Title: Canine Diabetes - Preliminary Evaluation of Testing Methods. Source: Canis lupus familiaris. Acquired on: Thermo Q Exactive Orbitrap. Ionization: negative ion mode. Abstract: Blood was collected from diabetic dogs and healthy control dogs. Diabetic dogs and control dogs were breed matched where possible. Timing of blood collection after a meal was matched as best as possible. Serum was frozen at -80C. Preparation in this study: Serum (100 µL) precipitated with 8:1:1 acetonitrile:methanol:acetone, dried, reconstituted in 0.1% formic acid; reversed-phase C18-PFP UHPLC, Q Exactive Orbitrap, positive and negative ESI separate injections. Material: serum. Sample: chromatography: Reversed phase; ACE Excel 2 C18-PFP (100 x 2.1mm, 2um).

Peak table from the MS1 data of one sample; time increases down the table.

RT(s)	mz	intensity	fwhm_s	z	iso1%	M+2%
174	88.8993	1.0e5	2	-	-	-
174	89.0096	2.3e5	14	-	-	-
174	89.0749	9.6e4	3	-	-	-
176	92.0066	1.5e5	3	-	-	-
177	89.0750	1.4e5	2	-	-	-
177	190.9283	3.1e5	47	-	-	-
177	88.9011	8.3e4	2	-	-	-
177	292.1400	9.8e4	5	-	-	-
178	161.0455	6.0e5	17	-	-	-
180	92.0066	1.6e5	6	-	-	-
181	167.0348	5.6e5	4	-	-	-
181	192.0699	1.0e5	4	-	-	-
181	284.9175	7.9e4	54	-	-	-
182	89.0096	2.3e5	8	-	-	-
183	88.8988	1.7e5	3	-	-	-
183	115.0400	3.3e5	16	1	6	-
184	89.0751	1.9e5	4	-	-	-
184	92.0066	1.5e5	2	-	-	-
184	88.9013	1.0e5	2	-	-	-
185	147.0663	1.1e5	5	-	-	-
185	117.0557	8.7e4	17	-	-	-
187	89.0112	1.5e5	5	-	-	-
187	88.9653	2.5e5	24	-	-	-
187	117.0189	8.4e4	9	-	-	-
188	92.0066	1.5e5	3	-	-	-
188	172.0614	9.7e4	5	-	-	-
189	89.0085	1.7e5	2	-	-	-
189	92.0066	1.6e5	1	-	-	-
190	89.0748	1.5e5	2	-	-	-
190	88.8992	1.5e5	2	-	-	-
190	89.0768	9.0e4	3	-	-	-
191	88.9013	7.4e4	3	-	-	-
192	89.0237	3.5e5	112	-	-	-
194	88.8989	1.1e5	3	-	-	-
195	89.0751	1.7e5	1	-	-	-
195	88.9013	1.1e5	2	-	-	-
197	178.9775	7.3e4	161	-	-	-
199	89.0096	2.3e5	8	-	-	-
200	89.0751	1.9e5	3	-	-	-
200	192.0700	1.1e5	4	-	-	-
201	186.0865	2.3e5	4	-	-	-
201	210.9721	2.1e5	6	-	-	-
201	147.0663	1.7e5	5	-	-	-
201	88.8987	1.6e5	3	-	-	-
201	292.0439	1.2e5	5	-	-	-
201	224.0563	1.2e5	4	-	-	-
201	198.0771	1.0e5	5	-	-	-
201	288.9495	9.4e4	6	1	12	-
201	325.9968	9.0e4	6	-	-	-
201	132.9950	3.5e5	5	-	-	-
201	310.0243	3.1e5	6	-	-	-
201	354.0142	1.5e5	6	1	14	-
201	445.0928	9.8e4	4	-	-	-
201	323.9811	7.4e4	5	-	-	-
201	88.9012	1.0e5	3	-	-	-
201	72.9925	3.2e5	41	-	-	-
201	238.0246	2.2e5	6	1	11	-
202	242.0669	4.1e5	5	-	-	-
202	316.0413	1.3e5	7	-	-	-
202	196.0615	9.9e4	5	-	-	-
202	131.9985	9.1e4	5	-	-	-
202	100.9878	2.4e5	10	-	-	-
202	118.9873	9.4e4	71	-	-	-
202	389.1424	8.0e4	3	-	-	-
202	97.0039	7.7e4	7	-	-	-
202	89.0767	9.7e4	2	-	-	-
203	266.9447	9.1e4	8	-	-	-
204	89.0097	2.4e5	4	-	-	-
204	89.0750	1.8e5	2	-	-	-
204	88.8992	1.6e5	1	-	-	-
204	89.0769	7.5e4	1	-	-	-
205	121.0295	1.8e5	23	-	-	-
209	146.9386	1.9e5	171	-	-	-
209	89.0748	1.7e5	3	-	-	-
210	89.0762	1.7e5	1	-	-	-
210	88.9015	1.0e5	1	-	-	-
210	88.8992	1.5e5	2	-	-	-
210	424.9200	7.3e4	109	-	-	-
212	179.0383	1.6e5	8	-	-	-
214	88.8990	1.3e5	1	-	-	-
214	88.9011	1.2e5	2	-	-	-
214	89.0767	1.1e5	2	-	-	-
216	92.0066	1.7e5	11	-	-	-
217	129.0194	1.4e5	11	-	-	-
219	89.0746	1.5e5	1	-	-	-
219	88.8993	1.5e5	2	-	-	-
220	145.0506	2.8e5	5	-	-	-
222	88.9653	2.4e5	7	-	-	-
224	88.9011	7.3e4	4	-	-	-
224	162.0594	2.6e5	5	-	-	-
225	114.0560	7.6e4	5	-	-	-
227	144.9229	7.3e4	155	-	-	-
227	142.0509	1.2e5	6	-	-	-
227	89.0098	2.3e5	10	-	-	-
227	92.0066	1.5e5	3	-	-	-
228	89.0751	1.7e5	2	-	-	-
228	88.8989	1.5e5	1	-	-	-
228	88.9655	2.3e5	2	-	-	-
228	89.0761	1.5e5	1	-	-	-
228	219.0773	1.5e5	5	-	-	-
